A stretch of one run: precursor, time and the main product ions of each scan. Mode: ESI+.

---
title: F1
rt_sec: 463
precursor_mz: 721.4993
mz_array: [59.0617, 337.2732, 495.2635, 551.3231, 601.5150, 607.3884, 636.5482, 663.4490, 708.5085, 721.5007]
intensity_array: [11, 6, 25, 27, 23, 39, 14, 100, 13, 47]

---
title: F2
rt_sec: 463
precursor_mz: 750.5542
mz_array: [495.2621, 551.3215, 580.5350, 601.5142, 607.3860, 636.5518, 663.4475, 708.5042, 721.5014, 750.5589]
intensity_array: [24, 31, 8, 21, 36, 13, 100, 19, 62, 13]

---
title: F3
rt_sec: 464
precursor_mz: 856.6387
mz_array: [184.0729, 185.0754, 798.6254, 799.6623, 800.6657, 815.6306, 856.6348]
intensity_array: [20, 2, 3, 8, 22, 100, 21]

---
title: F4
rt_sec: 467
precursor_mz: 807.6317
mz_array: [184.0715, 389.3029, 392.2888, 601.5127, 624.5639, 639.5660, 721.4743, 748.5535, 780.5736, 807.6254]
intensity_array: [6, 19, 7, 13, 9, 9, 6, 15, 100, 93]

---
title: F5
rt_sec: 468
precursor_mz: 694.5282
mz_array: [149.0230, 391.2849, 496.2643, 552.3281, 579.5305, 608.3931, 641.5072, 664.4526, 664.5858, 694.5384]
intensity_array: [8, 16, 10, 11, 41, 14, 100, 29, 8, 8]

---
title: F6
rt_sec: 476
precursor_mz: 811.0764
mz_array: [184.0719, 361.2729, 626.5768, 630.6123, 750.5709, 751.5729, 780.5755, 792.6620, 808.5765, 809.5754]
intensity_array: [28, 11, 69, 12, 100, 9, 63, 22, 56, 12]

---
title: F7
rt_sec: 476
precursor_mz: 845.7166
mz_array: [184.0729, 652.5937, 776.5865, 787.5980, 787.6627, 835.6600, 845.7123]
intensity_array: [9, 16, 29, 3, 29, 100, 6]

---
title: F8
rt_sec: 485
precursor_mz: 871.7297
mz_array: [184.0724, 790.6231, 813.6772, 824.6450, 827.6910, 835.6591, 848.6448, 871.7281]
intensity_array: [36, 4, 100, 35, 64, 2, 54, 12]

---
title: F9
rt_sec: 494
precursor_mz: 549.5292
mz_array: [107.0489, 149.0591, 150.0623, 167.0697, 168.0727, 419.3494, 420.3526, 475.4112, 476.4153, 532.4785]
intensity_array: [6, 37, 13, 19, 7, 25, 75, 14, 100, 12]

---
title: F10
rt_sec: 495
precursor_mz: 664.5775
mz_array: [149.0589, 419.3483, 420.3520, 475.4101, 476.4135, 532.4750, 549.5019, 629.5418, 646.6024, 647.5483]
intensity_array: [13, 23, 67, 14, 100, 10, 76, 16, 17, 6]

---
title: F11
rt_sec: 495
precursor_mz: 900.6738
mz_array: [184.0724, 476.4164, 549.5021, 626.5787, 629.5472, 750.5720, 809.5715, 809.6440, 813.6807, 900.6740]
intensity_array: [10, 2, 2, 11, 2, 24, 10, 100, 3, 69]

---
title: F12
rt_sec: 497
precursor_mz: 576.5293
mz_array: [149.0232, 167.0325, 209.0811, 279.1596, 391.2818, 401.2930, 436.3408, 436.3636, 478.3861, 576.5289]
intensity_array: [71, 17, 14, 7, 70, 8, 53, 6, 51, 100]

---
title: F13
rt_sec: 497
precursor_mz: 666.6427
mz_array: [59.0622, 149.0232, 279.1543, 391.2839, 436.3389, 478.3958, 576.5292, 631.5740, 648.6254, 666.6396]
intensity_array: [17, 14, 12, 25, 31, 23, 100, 12, 18, 36]

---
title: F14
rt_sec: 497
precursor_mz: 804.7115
mz_array: [184.0726, 185.0754, 186.0775, 391.2813, 414.2670, 478.3868, 576.5314, 631.5609, 648.6262, 666.6346]
intensity_array: [100, 33, 23, 14, 13, 16, 43, 18, 19, 47]

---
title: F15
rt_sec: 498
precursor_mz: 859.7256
mz_array: [184.0724, 185.0757, 186.0769, 414.2680, 576.5332, 666.6392, 801.6734, 804.5458, 804.6823, 859.7269]
intensity_array: [27, 6, 4, 4, 6, 9, 31, 10, 100, 4]

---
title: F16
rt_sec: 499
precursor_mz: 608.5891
mz_array: [224.2395, 236.2367, 236.2510, 250.2524, 254.2460, 264.2691, 383.3322, 449.3308, 590.5819, 608.5894]
intensity_array: [11, 43, 11, 34, 18, 13, 53, 43, 100, 11]

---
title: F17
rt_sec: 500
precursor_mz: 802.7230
mz_array: [184.0734, 185.0760, 784.6702, 800.1096]
intensity_array: [100, 10, 3, 2]

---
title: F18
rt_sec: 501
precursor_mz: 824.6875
mz_array: [184.0726, 640.5933, 641.5986, 764.5867, 765.5901, 802.6810, 813.6745]
intensity_array: [47, 55, 38, 100, 81, 26, 4]

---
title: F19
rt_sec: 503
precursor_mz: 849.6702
mz_array: [149.0592, 184.0723, 419.3496, 475.4105, 531.4688, 548.4994, 666.6111, 790.5997, 791.6378, 849.6697]
intensity_array: [3, 4, 22, 26, 3, 18, 10, 18, 1, 100]

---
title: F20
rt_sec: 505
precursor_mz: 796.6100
mz_array: [184.0733, 529.4563, 550.6245, 656.5914, 796.6151]
intensity_array: [7, 6, 100, 27, 27]

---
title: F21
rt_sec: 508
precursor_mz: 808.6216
mz_array: [184.0717, 313.2717, 341.3039, 361.2715, 448.3515, 579.5297, 614.5676, 619.5237, 625.5084, 749.4976]
intensity_array: [21, 12, 14, 17, 10, 91, 13, 100, 16, 20]

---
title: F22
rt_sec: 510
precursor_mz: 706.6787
mz_array: [59.0628, 264.2675, 604.5974, 612.6019, 630.6122, 648.6238, 663.4484, 666.6326, 680.6595, 706.6774]
intensity_array: [30, 9, 7, 8, 56, 13, 15, 29, 90, 100]

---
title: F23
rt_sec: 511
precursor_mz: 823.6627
mz_array: [184.0723, 630.6084, 640.5940, 666.6360, 680.6617, 706.6741, 758.2151, 758.5620, 764.5837, 823.6578]
intensity_array: [16, 4, 7, 2, 7, 16, 4, 90, 18, 100]

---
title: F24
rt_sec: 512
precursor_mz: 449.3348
mz_array: [59.0631, 149.0209, 165.0898, 177.0060, 195.0186, 195.0542, 219.0578, 237.0643, 279.0931, 429.3711]
intensity_array: [100, 15, 13, 15, 21, 13, 13, 19, 24, 15]

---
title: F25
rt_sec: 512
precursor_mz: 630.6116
mz_array: [219.0583, 236.2383, 264.2671, 279.0938, 363.1559, 419.2365, 429.3733, 449.3284, 604.5977, 630.6107]
intensity_array: [27, 45, 79, 31, 16, 20, 40, 16, 100, 54]

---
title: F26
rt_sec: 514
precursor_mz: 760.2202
mz_array: [184.0731, 295.2261, 299.0607, 369.3509, 505.0986, 663.5655, 698.6044, 726.6357, 739.6297, 760.2147]
intensity_array: [41, 8, 7, 97, 6, 8, 38, 34, 100, 69]

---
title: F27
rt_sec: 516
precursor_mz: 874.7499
mz_array: [184.0728, 654.6115, 778.6024, 815.5862, 815.6933, 816.6996, 837.6768, 841.7104]
intensity_array: [23, 14, 27, 3, 4, 19, 100, 71]

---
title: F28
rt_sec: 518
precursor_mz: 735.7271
mz_array: [184.0731, 264.2701, 339.2890, 369.3346, 605.6053, 630.6129, 633.5781, 650.6404, 668.6425, 735.7309]
intensity_array: [8, 6, 28, 31, 17, 9, 98, 25, 100, 39]

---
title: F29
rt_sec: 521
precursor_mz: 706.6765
mz_array: [59.0626, 262.2519, 264.2668, 311.2928, 604.5965, 630.6135, 644.6296, 648.6221, 666.6346, 706.6742]
intensity_array: [16, 10, 40, 17, 11, 99, 41, 100, 43, 52]

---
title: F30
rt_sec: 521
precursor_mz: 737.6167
mz_array: [59.0627, 264.2665, 604.5934, 630.6111, 644.6316, 648.6240, 666.6336, 706.5849, 706.6722, 737.6118]
intensity_array: [29, 17, 8, 66, 27, 68, 37, 18, 53, 100]

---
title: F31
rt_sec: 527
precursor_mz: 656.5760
mz_array: [165.0929, 363.1665, 383.3163, 411.3334, 429.3568, 429.3711, 439.3847, 492.4076, 495.4328, 656.5721]
intensity_array: [20, 51, 79, 23, 88, 100, 24, 26, 26, 74]

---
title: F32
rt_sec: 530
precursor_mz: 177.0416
mz_array: [56.9683, 121.0306, 130.1590, 149.0220]
intensity_array: [10, 4, 59, 100]

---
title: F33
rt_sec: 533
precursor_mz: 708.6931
mz_array: [59.0626, 264.2685, 293.2087, 369.3501, 614.6193, 632.6294, 633.6348, 650.6406, 672.6237, 708.6949]
intensity_array: [17, 7, 4, 32, 3, 33, 6, 7, 100, 50]

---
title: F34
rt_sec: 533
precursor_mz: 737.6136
mz_array: [59.0624, 88.1132, 264.2679, 369.3500, 632.6309, 650.6381, 672.6209, 708.6104, 708.6941, 737.6126]
intensity_array: [12, 13, 7, 26, 38, 6, 100, 12, 71, 42]

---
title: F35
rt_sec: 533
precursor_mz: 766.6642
mz_array: [369.3494, 614.6182, 632.6323, 633.6390, 672.6227, 708.6048, 708.6921, 737.6117, 737.7461, 766.6672]
intensity_array: [18, 8, 32, 11, 100, 11, 74, 56, 26, 18]

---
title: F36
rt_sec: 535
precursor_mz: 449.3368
mz_array: [59.0617, 59.0883, 149.0222, 163.1450, 167.0325, 383.3272, 391.2730, 391.2897, 436.3398]
intensity_array: [100, 5, 44, 2, 18, 35, 3, 16, 22]

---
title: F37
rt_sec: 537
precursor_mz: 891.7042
mz_array: [184.0718, 632.6329, 750.6082, 751.5113, 758.5630, 762.5910, 786.5930, 810.5929, 891.6943]
intensity_array: [16, 5, 3, 2, 9, 9, 93, 100, 70]

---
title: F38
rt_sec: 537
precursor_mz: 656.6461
mz_array: [149.0228, 167.0333, 191.0683, 209.0796, 279.1591, 391.2836, 656.6446]
intensity_array: [100, 10, 3, 3, 6, 11, 16]

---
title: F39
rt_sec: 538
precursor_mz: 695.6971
mz_array: [149.0229, 209.0806, 264.2668, 391.2811, 579.5291, 580.5349, 632.6298, 650.6379, 656.6499, 688.5970]
intensity_array: [15, 8, 40, 12, 70, 22, 100, 59, 72, 36]

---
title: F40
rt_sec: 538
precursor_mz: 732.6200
mz_array: [264.2668, 369.3491, 391.2830, 579.5293, 580.5320, 632.6288, 650.6409, 656.6469, 688.5954, 732.6221]
intensity_array: [44, 11, 10, 40, 18, 100, 39, 47, 21, 21]

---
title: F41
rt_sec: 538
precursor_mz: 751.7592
mz_array: [102.1279, 264.2661, 579.5309, 632.6285, 650.6426, 656.6456, 688.6011, 732.6216, 745.6196, 751.7620]
intensity_array: [20, 31, 39, 100, 54, 49, 23, 40, 62, 47]

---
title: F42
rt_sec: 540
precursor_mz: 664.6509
mz_array: [264.2679, 278.2834, 441.2901, 628.6370, 646.6463, 647.4548, 649.4613, 664.6578]
intensity_array: [4, 15, 2, 4, 37, 74, 100, 10]

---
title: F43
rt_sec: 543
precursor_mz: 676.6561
mz_array: [264.2677, 278.2859, 369.3437, 370.3536, 628.6396, 640.6226, 646.5630, 646.6432, 647.4585, 658.6415]
intensity_array: [23, 82, 27, 28, 12, 11, 36, 100, 20, 20]

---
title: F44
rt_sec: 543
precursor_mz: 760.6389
mz_array: [184.0723, 278.2841, 369.3496, 370.3532, 646.6420, 658.6467, 676.6448, 721.6201, 734.5643, 734.6223]
intensity_array: [100, 11, 16, 15, 32, 25, 19, 40, 18, 55]

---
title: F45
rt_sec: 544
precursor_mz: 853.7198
mz_array: [184.0724, 646.6450, 658.6465, 676.6490, 721.6141, 734.6238, 760.5799, 760.6359, 829.7083]
intensity_array: [40, 4, 2, 2, 3, 5, 39, 5, 100]

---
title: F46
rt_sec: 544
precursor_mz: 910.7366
mz_array: [184.0726, 613.4793, 760.5809, 829.7053, 853.6839, 875.7031, 878.6934, 893.7152]
intensity_array: [11, 2, 5, 13, 17, 5, 100, 6]

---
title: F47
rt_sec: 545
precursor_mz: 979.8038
mz_array: [575.5003, 599.4988, 601.5145, 853.6910, 878.6917, 893.7157, 901.7197, 910.7264, 936.7397, 979.7926]
intensity_array: [21, 15, 10, 7, 58, 8, 42, 27, 100, 33]

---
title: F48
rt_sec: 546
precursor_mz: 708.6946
mz_array: [59.0625, 311.2204, 369.3497, 632.6256, 645.5518, 680.6057, 686.5507, 686.6356, 696.5864, 708.6902]
intensity_array: [6, 7, 87, 7, 8, 7, 43, 100, 26, 15]

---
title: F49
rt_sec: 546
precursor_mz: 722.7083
mz_array: [59.0627, 369.3489, 645.5531, 680.6018, 686.5519, 686.6369, 696.5886, 708.6256, 708.6912, 722.7054]
intensity_array: [28, 87, 7, 9, 46, 100, 20, 47, 12, 30]

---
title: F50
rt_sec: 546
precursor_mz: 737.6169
mz_array: [369.3498, 632.6267, 686.5507, 686.6357, 696.5890, 708.6198, 708.6938, 722.6229, 722.7104, 737.6109]
intensity_array: [69, 12, 49, 100, 16, 43, 15, 54, 46, 50]

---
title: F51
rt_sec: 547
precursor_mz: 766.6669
mz_array: [369.3487, 686.5506, 686.6350, 708.6215, 722.6200, 722.7079, 737.5739, 737.6136, 737.7530, 766.6664]
intensity_array: [60, 52, 100, 45, 64, 47, 38, 68, 29, 58]

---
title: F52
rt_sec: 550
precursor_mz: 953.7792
mz_array: [59.0628, 184.0724, 413.2649, 782.5688, 786.5961, 803.5362, 803.6810, 843.5962, 843.7253, 953.7848]
intensity_array: [3, 28, 18, 9, 70, 5, 14, 5, 100, 56]

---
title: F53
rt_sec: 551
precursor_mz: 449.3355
mz_array: [59.0628, 133.1003, 145.0990, 147.1152, 149.1311, 159.1149, 301.1366, 367.3329, 413.2624, 449.3337]
intensity_array: [82, 8, 7, 8, 5, 12, 7, 87, 100, 18]

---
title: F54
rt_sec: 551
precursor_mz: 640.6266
mz_array: [57.0721, 159.1153, 261.2607, 301.1433, 367.3328, 413.2620, 413.3011, 449.3321, 638.5908, 640.6254]
intensity_array: [1, 1, 1, 1, 18, 17, 1, 2, 1, 100]

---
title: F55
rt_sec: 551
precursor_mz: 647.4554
mz_array: [279.2331, 367.3347, 369.3486, 413.2642, 640.6259, 647.4565]
intensity_array: [2, 11, 5, 9, 100, 36]

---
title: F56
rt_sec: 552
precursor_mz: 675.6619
mz_array: [360.3506, 369.3504, 640.6233, 671.5713, 675.6614]
intensity_array: [25, 7, 100, 6, 14]

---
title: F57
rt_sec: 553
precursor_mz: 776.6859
mz_array: [88.1127, 343.2216, 640.6255, 710.6212, 711.5640, 723.6324, 776.6868]
intensity_array: [17, 5, 6, 7, 100, 33, 36]

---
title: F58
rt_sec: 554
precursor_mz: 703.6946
mz_array: [184.0722, 301.2135, 319.2255, 369.3503, 371.3578, 687.5616, 687.6342, 703.6898]
intensity_array: [5, 3, 7, 42, 4, 100, 6, 54]

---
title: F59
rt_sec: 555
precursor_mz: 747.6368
mz_array: [59.0631, 369.3499, 671.5705, 716.6309, 716.6861, 734.5641, 734.6396, 747.6347]
intensity_array: [21, 39, 5, 7, 7, 3, 95, 100]

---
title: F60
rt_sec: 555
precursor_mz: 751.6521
mz_array: [369.3492, 524.4716, 671.5662, 716.6360, 716.6926, 734.6352, 747.6339, 747.7294, 751.6501]
intensity_array: [11, 2, 3, 2, 3, 50, 100, 3, 4]

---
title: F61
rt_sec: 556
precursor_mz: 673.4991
mz_array: [303.2287, 360.3497, 369.3500, 370.3535, 371.3584, 638.6090, 640.6229]
intensity_array: [3, 46, 6, 11, 6, 6, 100]

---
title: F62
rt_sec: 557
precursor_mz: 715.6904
mz_array: [161.1317, 243.2093, 293.2097, 311.2206, 369.3498, 370.3516, 648.5658, 680.6135, 683.6201, 696.5883]
intensity_array: [4, 3, 4, 7, 100, 8, 3, 36, 7, 51]

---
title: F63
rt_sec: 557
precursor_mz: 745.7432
mz_array: [88.1125, 311.2220, 369.3483, 370.3528, 679.5583, 680.6166, 683.6296, 696.5876, 715.5785, 745.7409]
intensity_array: [21, 7, 100, 8, 4, 41, 7, 62, 15, 7]

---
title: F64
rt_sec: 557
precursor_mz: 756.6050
mz_array: [184.0719, 355.2478, 369.3483, 648.5703, 680.6144, 683.6111, 696.5823, 715.5739, 745.7383, 756.5995]
intensity_array: [5, 8, 97, 6, 51, 6, 100, 13, 12, 53]

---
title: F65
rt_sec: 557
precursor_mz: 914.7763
mz_array: [575.5003, 577.5129, 696.5854, 756.6006, 862.7421, 877.7193, 879.7360, 895.7283, 912.7554, 914.7692]
intensity_array: [44, 43, 31, 30, 62, 55, 100, 62, 99, 94]

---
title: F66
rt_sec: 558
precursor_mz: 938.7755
mz_array: [575.4988, 577.5151, 601.5134, 877.7207, 879.7346, 895.7320, 903.7370, 912.7572, 914.7729, 938.7723]
intensity_array: [32, 46, 40, 34, 100, 28, 78, 49, 76, 97]

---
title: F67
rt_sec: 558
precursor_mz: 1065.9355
mz_array: [391.2827, 577.5134, 601.5143, 640.6240, 675.6610, 879.7319, 903.7346, 912.7527, 914.7656, 938.7739]
intensity_array: [100, 33, 41, 41, 22, 51, 84, 27, 33, 75]

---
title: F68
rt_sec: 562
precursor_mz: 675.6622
mz_array: [360.3507, 640.6232, 642.2766, 658.6349, 675.6623]
intensity_array: [38, 100, 3, 3, 18]

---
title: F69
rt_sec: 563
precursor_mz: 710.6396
mz_array: [360.3509, 369.3495, 437.3596, 640.6248, 710.6368]
intensity_array: [21, 18, 2, 100, 33]

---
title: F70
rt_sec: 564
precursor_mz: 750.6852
mz_array: [88.1125, 437.3593, 439.3753, 463.3747, 491.4078, 575.4976, 577.5161, 640.6248, 710.6382, 736.6420]
intensity_array: [13, 14, 11, 19, 13, 12, 28, 13, 21, 100]

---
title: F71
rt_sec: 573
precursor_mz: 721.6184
mz_array: [59.0630, 369.3503, 439.3752, 467.4072, 495.4359, 523.4699, 708.6265, 712.6414, 717.5945, 721.6196]
intensity_array: [27, 48, 54, 36, 22, 20, 20, 95, 93, 100]

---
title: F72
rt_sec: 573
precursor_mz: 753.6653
mz_array: [369.3491, 439.3753, 467.4059, 495.4381, 712.6393, 717.5940, 721.6180, 750.5541, 750.6685, 753.6703]
intensity_array: [14, 18, 16, 12, 43, 43, 62, 13, 100, 21]

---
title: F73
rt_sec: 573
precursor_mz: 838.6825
mz_array: [184.0727, 439.3769, 712.6381, 717.5900, 721.6205, 750.5525, 750.6688, 753.6510, 784.5804, 838.6823]
intensity_array: [32, 9, 19, 25, 33, 7, 55, 9, 100, 47]

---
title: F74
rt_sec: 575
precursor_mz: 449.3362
mz_array: [59.0627, 149.0233, 167.0325, 191.0719, 209.0789, 279.1557, 391.2805, 413.2630, 436.3409, 449.3376]
intensity_array: [68, 100, 24, 16, 12, 18, 57, 83, 18, 15]

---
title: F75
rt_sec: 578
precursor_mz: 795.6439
mz_array: [184.0728, 465.3900, 467.4053, 491.4079, 575.4990, 760.5746, 764.6719, 776.6699, 782.5630, 795.6431]
intensity_array: [3, 2, 3, 5, 5, 2, 15, 3, 18, 100]

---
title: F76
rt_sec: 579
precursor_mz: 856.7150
mz_array: [184.0724, 764.6746, 795.6430, 802.6802, 805.6972, 834.5941, 834.6505, 834.7371, 848.6714, 856.7098]
intensity_array: [24, 8, 89, 16, 25, 21, 12, 28, 24, 100]

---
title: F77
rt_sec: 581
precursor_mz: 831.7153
mz_array: [59.0626, 184.0733, 491.4097, 493.4234, 545.4562, 790.6870, 810.5983, 811.6003, 811.6624, 831.7131]
intensity_array: [21, 34, 12, 19, 12, 100, 81, 99, 20, 90]

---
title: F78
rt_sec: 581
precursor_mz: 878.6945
mz_array: [184.0722, 521.4554, 758.5642, 810.5974, 811.6013, 831.7085, 840.7009, 845.6585, 845.7311, 878.7002]
intensity_array: [7, 8, 8, 8, 9, 14, 83, 100, 31, 49]

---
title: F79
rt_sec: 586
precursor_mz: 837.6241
mz_array: [519.4373, 521.4545, 543.4359, 571.4718, 573.4852, 599.5008, 816.6989, 822.6621, 828.6981, 837.6254]
intensity_array: [8, 9, 5, 5, 4, 6, 49, 100, 31, 11]

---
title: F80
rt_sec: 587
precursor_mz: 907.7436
mz_array: [847.6703, 854.7224, 857.7231, 871.6703, 871.7455, 897.6893, 907.7381]
intensity_array: [14, 4, 7, 28, 8, 100, 14]

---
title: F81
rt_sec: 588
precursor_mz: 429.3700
mz_array: [139.0757, 149.0232, 149.0952, 163.1127, 165.0899, 177.0854, 191.1018, 205.1171, 401.3411, 429.3678]
intensity_array: [7, 47, 5, 5, 48, 6, 8, 8, 7, 100]

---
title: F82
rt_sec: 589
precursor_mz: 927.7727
mz_array: [337.2725, 597.4826, 599.4988, 619.5234, 621.4848, 623.4988, 901.7186, 918.7474, 927.7827]
intensity_array: [2, 18, 13, 3, 9, 7, 9, 100, 14]

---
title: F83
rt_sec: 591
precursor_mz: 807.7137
mz_array: [59.0628, 507.4385, 509.4529, 547.4701, 559.4675, 575.4982, 792.7023, 797.6594, 804.7004, 807.7119]
intensity_array: [11, 7, 6, 11, 5, 6, 10, 100, 51, 39]

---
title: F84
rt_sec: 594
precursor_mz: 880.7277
mz_array: [521.4518, 545.4506, 547.4680, 569.4523, 575.4977, 597.4841, 825.6918, 842.7170, 850.6868, 880.7242]
intensity_array: [16, 10, 13, 9, 12, 10, 11, 100, 64, 72]

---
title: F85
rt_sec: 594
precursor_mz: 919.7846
mz_array: [573.4836, 574.4881, 597.4831, 598.4876, 599.4990, 600.5007, 877.7211, 894.7481, 902.7218, 909.7566]
intensity_array: [15, 16, 87, 33, 70, 17, 32, 100, 22, 91]

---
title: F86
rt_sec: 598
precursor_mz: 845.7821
mz_array: [545.4547, 546.4586, 547.4696, 548.4725, 550.4901, 573.4858, 574.4890, 599.5012, 600.5045, 828.7114]
intensity_array: [13, 16, 100, 95, 12, 25, 34, 48, 68, 48]

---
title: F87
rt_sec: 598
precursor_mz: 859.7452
mz_array: [59.0630, 535.4684, 559.4695, 561.4823, 563.4974, 597.4837, 599.4985, 839.7088, 856.7318, 859.7427]
intensity_array: [8, 4, 12, 15, 4, 9, 11, 9, 100, 70]

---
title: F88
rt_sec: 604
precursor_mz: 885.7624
mz_array: [59.0626, 561.4819, 585.4831, 849.6859, 864.7043, 864.8008, 865.7190, 880.7122, 882.7458, 885.7565]
intensity_array: [7, 23, 8, 36, 6, 11, 8, 20, 100, 56]

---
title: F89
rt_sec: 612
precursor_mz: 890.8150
mz_array: [88.1131, 585.4845, 587.4986, 589.5146, 597.4808, 599.4990, 825.6874, 867.7349, 884.7623, 890.8074]
intensity_array: [22, 7, 19, 14, 7, 11, 5, 12, 100, 92]

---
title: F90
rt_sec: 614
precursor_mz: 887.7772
mz_array: [59.0628, 263.2363, 573.4832, 575.4987, 577.5128, 599.4988, 601.5129, 855.7371, 887.7740]
intensity_array: [3, 4, 24, 100, 9, 64, 23, 8, 29]

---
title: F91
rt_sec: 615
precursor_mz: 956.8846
mz_array: [60.0829, 102.1289, 575.5021, 599.4963, 605.5458, 887.7738, 916.8210, 930.7438, 930.8374, 939.7564]
intensity_array: [2, 100, 4, 3, 3, 9, 68, 16, 47, 11]

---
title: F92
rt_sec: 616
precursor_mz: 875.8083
mz_array: [575.4948, 576.5028, 577.5087, 578.5134, 579.5231, 600.5047, 601.5085, 602.5129, 808.7350, 858.7503]
intensity_array: [40, 77, 100, 89, 24, 32, 72, 71, 25, 70]

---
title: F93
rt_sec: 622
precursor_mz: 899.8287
mz_array: [576.5027, 577.5154, 578.5182, 599.4993, 600.5026, 601.5152, 602.5178, 604.5337, 626.5187, 882.7557]
intensity_array: [19, 54, 95, 50, 99, 51, 100, 28, 44, 91]

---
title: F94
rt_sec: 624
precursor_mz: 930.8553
mz_array: [587.4976, 589.5162, 599.4964, 601.5119, 863.7798, 886.7792, 892.7379, 892.8259, 906.7451, 906.8348]
intensity_array: [8, 16, 14, 8, 10, 83, 17, 46, 100, 30]

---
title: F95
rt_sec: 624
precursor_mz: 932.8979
mz_array: [102.1287, 886.7801, 892.7405, 892.8261, 906.7491, 906.8354, 929.7487, 930.7525, 930.8344]
intensity_array: [41, 15, 3, 8, 17, 8, 94, 100, 15]

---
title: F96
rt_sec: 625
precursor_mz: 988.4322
mz_array: [88.1130, 591.5306, 906.7588, 918.8616, 929.7491, 930.7502, 930.8358, 932.8531, 936.7922, 988.4229]
intensity_array: [21, 6, 6, 6, 36, 34, 6, 40, 42, 100]

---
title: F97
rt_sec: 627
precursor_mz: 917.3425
mz_array: [611.8766, 612.8809, 613.8881, 614.8926, 879.7352, 887.7822, 889.7932, 914.3992, 917.3378]
intensity_array: [10, 85, 61, 7, 10, 3, 4, 2, 100]

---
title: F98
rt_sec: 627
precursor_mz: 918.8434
mz_array: [88.1135, 611.8744, 612.8818, 613.8879, 614.8920, 615.8955, 917.3392, 918.8416]
intensity_array: [3, 3, 39, 100, 62, 3, 11, 12]

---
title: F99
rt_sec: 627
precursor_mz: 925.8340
mz_array: [577.5150, 578.5196, 603.5312, 604.5358, 625.5162, 626.5198, 627.5312, 651.5293, 907.7656, 908.7715]
intensity_array: [41, 30, 100, 77, 44, 38, 21, 25, 20, 49]

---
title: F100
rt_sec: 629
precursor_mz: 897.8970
mz_array: [537.4845, 549.4839, 551.4989, 563.5002, 565.5164, 577.5142, 591.5320, 625.5146, 810.5965, 836.7639]
intensity_array: [74, 16, 11, 91, 5, 72, 10, 3, 2, 100]

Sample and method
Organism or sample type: Homo sapiens
Material: plasma
Study: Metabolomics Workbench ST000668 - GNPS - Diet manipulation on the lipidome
